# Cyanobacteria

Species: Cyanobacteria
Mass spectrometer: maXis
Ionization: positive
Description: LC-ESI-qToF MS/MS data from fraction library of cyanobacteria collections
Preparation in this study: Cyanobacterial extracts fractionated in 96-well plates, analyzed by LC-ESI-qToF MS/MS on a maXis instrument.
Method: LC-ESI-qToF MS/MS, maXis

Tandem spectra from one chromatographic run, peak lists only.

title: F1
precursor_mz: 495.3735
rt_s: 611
mzs: [163.184, 165.104, 226.951, 232.078, 242.287, 243.291, 270.313, 271.341, 294.933, 305.289, 335.072, 342.055, 346.142, 362.925, 363.394, 363.925, 368.698, 378.809, 396.696, 417.502, 428.751, 449.821, 463.532, 466.429, 476.318, 481.422, 483.928, 490.124, 492.544, 492.727, 492.798, 493.223, 493.288, 493.553]
intensities: [0.30, 0.26, 1.00, 0.34, 0.65, 0.37, 0.25, 0.26, 0.24, 0.24, 0.24, 0.29, 0.35, 0.78, 0.25, 0.25, 0.34, 0.32, 0.26, 0.28, 0.31, 0.28, 0.28, 0.28, 0.25, 0.26, 0.27, 0.30, 0.30, 0.28, 0.31, 0.26, 0.51, 0.41]

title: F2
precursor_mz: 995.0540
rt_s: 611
mzs: [131.839, 164.920, 175.146, 232.911, 242.925, 271.997, 294.944, 300.895, 360.335, 362.931, 379.258, 413.150, 418.992, 420.794, 436.873, 473.329, 486.975, 495.324, 504.852, 511.095, 518.373, 520.579, 522.491, 522.597, 523.598, 524.597, 524.677, 525.613, 541.206, 570.357, 584.868, 587.451, 646.808, 685.376, 795.072, 995.051]
intensities: [0.04, 0.04, 0.04, 0.05, 0.03, 0.04, 0.03, 0.06, 0.03, 0.05, 0.03, 0.04, 0.05, 0.03, 0.05, 0.03, 0.03, 0.03, 0.03, 0.04, 0.03, 0.06, 0.03, 1.00, 0.37, 0.12, 0.04, 0.03, 0.03, 0.03, 0.03, 0.04, 0.03, 0.03, 0.03, 0.03]

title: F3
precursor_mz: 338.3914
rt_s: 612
mzs: [109.102, 111.115, 112.117, 121.103, 128.109, 135.113, 142.118, 149.133, 149.940, 151.149, 157.140, 158.962, 170.151, 171.173, 177.167, 184.169, 189.109, 199.188, 207.207, 213.211, 223.203, 226.220, 237.227, 252.237, 254.250, 282.276, 289.728, 295.166, 297.272, 299.300, 303.306, 304.310, 305.324, 321.315, 322.315, 322.358]
intensities: [0.18, 0.23, 0.19, 0.15, 0.15, 0.20, 0.14, 0.13, 0.16, 0.17, 0.14, 0.15, 0.18, 0.22, 0.16, 0.15, 0.14, 0.15, 0.20, 0.14, 0.15, 0.26, 0.20, 0.16, 0.26, 0.16, 0.22, 0.19, 0.15, 0.14, 0.45, 0.26, 0.14, 1.00, 0.34, 0.22]

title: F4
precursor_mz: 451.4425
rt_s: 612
mzs: [133.098, 178.980, 182.886, 213.141, 256.270, 284.981, 317.797, 317.900, 318.848, 350.804, 382.844, 385.234, 407.314, 413.267, 413.334, 414.268, 419.750, 433.171, 449.206, 449.357]
intensities: [0.78, 0.64, 0.66, 0.72, 0.67, 0.81, 0.76, 0.90, 0.67, 0.64, 0.88, 0.71, 0.67, 0.84, 0.66, 0.64, 1.00, 0.62, 0.72, 0.66]

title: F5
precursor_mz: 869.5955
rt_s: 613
mzs: [168.952, 226.948, 252.974, 258.278, 286.978, 402.070, 441.297, 452.381, 459.044, 471.139, 480.545, 496.583, 511.118, 543.151, 583.250, 584.259, 596.423, 599.223, 613.227, 634.871, 655.269, 657.271, 663.414, 697.314, 698.343, 755.362, 765.341, 767.361, 768.364, 781.386, 805.508, 837.501, 851.460, 866.644, 867.451, 867.624]
intensities: [0.23, 0.17, 0.22, 0.14, 0.21, 0.13, 0.18, 0.12, 0.21, 0.13, 0.14, 0.13, 0.17, 0.12, 0.35, 0.55, 0.16, 0.36, 0.14, 0.12, 0.24, 0.16, 0.13, 0.24, 0.19, 0.18, 0.16, 1.00, 0.52, 0.12, 0.13, 0.14, 0.33, 0.14, 0.22, 0.20]

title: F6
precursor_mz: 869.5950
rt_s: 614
mzs: [170.947, 230.994, 252.974, 254.986, 255.997, 372.177, 435.320, 443.061, 459.053, 460.052, 480.543, 497.180, 501.019, 522.592, 534.120, 543.147, 566.117, 583.246, 599.239, 613.218, 639.195, 655.266, 656.277, 671.306, 683.307, 697.318, 725.354, 744.363, 755.363, 767.363, 768.365, 769.365, 795.369, 851.458, 867.449, 867.637]
intensities: [0.17, 0.25, 0.45, 0.27, 0.29, 0.21, 0.16, 0.16, 0.32, 0.15, 0.21, 0.16, 0.15, 0.15, 0.17, 0.18, 0.15, 0.27, 0.19, 0.18, 0.14, 0.16, 0.25, 0.16, 0.16, 0.16, 0.23, 0.21, 0.28, 1.00, 0.62, 0.38, 0.15, 0.41, 0.20, 0.16]

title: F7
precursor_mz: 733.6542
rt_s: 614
mzs: [120.985, 158.964, 184.881, 226.946, 259.079, 264.847, 280.148, 282.856, 287.146, 292.850, 294.941, 302.906, 304.838, 305.141, 327.813, 337.007, 362.921, 428.941, 455.241, 472.155, 480.542, 494.572, 497.307, 522.600, 523.596, 556.762, 588.489, 631.425, 634.389, 662.169, 663.532, 685.185, 698.491, 731.419, 731.464, 731.585]
intensities: [0.45, 0.48, 0.56, 0.56, 0.49, 0.46, 0.54, 0.50, 0.55, 0.54, 0.54, 0.51, 0.48, 0.49, 0.49, 0.69, 0.55, 0.60, 0.46, 0.62, 0.51, 0.55, 0.54, 1.00, 0.43, 0.51, 0.62, 0.92, 0.48, 0.45, 0.51, 0.38, 0.59, 0.43, 0.38, 0.58]

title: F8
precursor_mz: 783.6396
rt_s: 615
mzs: [156.039, 181.044, 227.055, 301.088, 302.090, 315.104, 317.094, 373.109, 374.123, 377.258, 385.183, 395.293, 415.162, 429.171, 457.203, 466.524, 471.216, 485.218, 497.309, 498.308, 499.308, 513.268, 527.285, 569.330, 570.332, 597.361, 598.355, 612.379, 639.368, 640.387, 641.374, 681.416, 682.422, 683.425, 765.509, 781.505]
intensities: [0.12, 0.14, 0.14, 0.64, 0.17, 0.15, 0.10, 0.37, 0.10, 0.12, 0.21, 0.10, 0.11, 0.17, 0.13, 0.10, 0.10, 0.11, 0.45, 0.12, 0.09, 0.11, 0.21, 0.57, 0.20, 0.20, 0.09, 0.11, 0.19, 0.16, 0.10, 1.00, 0.40, 0.17, 0.19, 0.35]

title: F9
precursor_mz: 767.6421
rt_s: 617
mzs: [128.962, 161.130, 198.919, 217.191, 226.952, 227.932, 242.922, 257.253, 277.211, 322.899, 354.273, 362.926, 382.989, 430.914, 430.956, 434.317, 437.037, 442.873, 451.390, 494.553, 495.937, 497.306, 498.314, 498.905, 499.297, 511.286, 531.089, 566.889, 705.288, 763.511, 763.692, 764.485, 765.210, 765.546, 765.662, 767.651]
intensities: [0.18, 0.16, 0.16, 0.16, 0.48, 0.19, 0.18, 0.19, 0.20, 0.17, 0.16, 0.27, 0.18, 0.23, 0.18, 0.16, 0.17, 0.18, 0.18, 0.18, 0.18, 1.00, 0.38, 0.32, 0.18, 0.51, 0.19, 0.17, 0.23, 0.47, 0.19, 0.28, 0.19, 0.78, 0.17, 0.19]

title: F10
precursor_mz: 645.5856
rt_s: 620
mzs: [158.959, 164.921, 195.134, 222.087, 222.878, 226.948, 263.906, 268.083, 285.274, 294.934, 308.894, 313.132, 333.272, 371.877, 376.748, 377.061, 409.160, 428.274, 459.365, 463.216, 490.200, 558.101, 558.219, 559.442, 569.223, 590.504, 596.331, 606.899, 612.415, 612.870, 617.802, 628.253, 642.417, 642.469, 642.936, 643.454]
intensities: [0.58, 0.90, 0.59, 0.59, 0.84, 0.68, 0.54, 0.55, 0.62, 0.59, 0.58, 0.51, 0.51, 0.54, 0.57, 0.62, 0.62, 0.68, 0.72, 0.51, 0.59, 0.58, 0.61, 0.51, 0.51, 0.65, 0.52, 0.51, 0.64, 0.68, 0.59, 0.70, 0.58, 0.67, 0.87, 1.00]

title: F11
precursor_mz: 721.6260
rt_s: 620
mzs: [97.068, 109.025, 146.069, 155.072, 155.109, 156.075, 158.964, 161.127, 226.948, 243.157, 244.852, 251.196, 263.127, 273.144, 306.146, 307.230, 313.271, 341.272, 381.172, 451.385, 457.328, 466.535, 467.531, 469.284, 470.396, 480.546, 522.594, 548.925, 549.414, 563.460, 566.473, 685.430, 699.264, 718.817, 719.504, 719.821]
intensities: [0.55, 0.83, 0.43, 0.45, 0.53, 0.50, 0.52, 0.49, 0.40, 0.47, 0.47, 0.48, 0.72, 0.43, 0.45, 0.42, 1.00, 0.72, 0.42, 0.49, 0.49, 0.55, 0.62, 0.52, 0.60, 0.47, 0.67, 0.42, 0.63, 0.47, 0.40, 0.78, 0.64, 0.82, 0.59, 0.83]

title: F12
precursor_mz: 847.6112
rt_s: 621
mzs: [226.951, 230.992, 239.230, 263.198, 350.234, 353.265, 357.211, 365.229, 367.223, 391.069, 446.851, 465.198, 483.208, 487.232, 497.303, 507.370, 523.592, 527.277, 579.281, 587.473, 588.460, 591.259, 681.420, 682.404, 715.363, 716.379, 783.521, 784.528, 805.514, 806.505, 811.472, 813.478, 814.478, 829.475, 830.480, 845.455]
intensities: [0.13, 0.29, 0.11, 0.10, 0.10, 0.17, 0.10, 0.11, 0.29, 0.10, 0.09, 0.12, 0.21, 0.12, 0.16, 0.16, 0.14, 0.19, 0.11, 0.22, 0.10, 0.12, 0.51, 0.10, 0.21, 0.16, 0.46, 0.17, 0.17, 0.11, 0.21, 1.00, 0.35, 0.29, 0.15, 0.12]
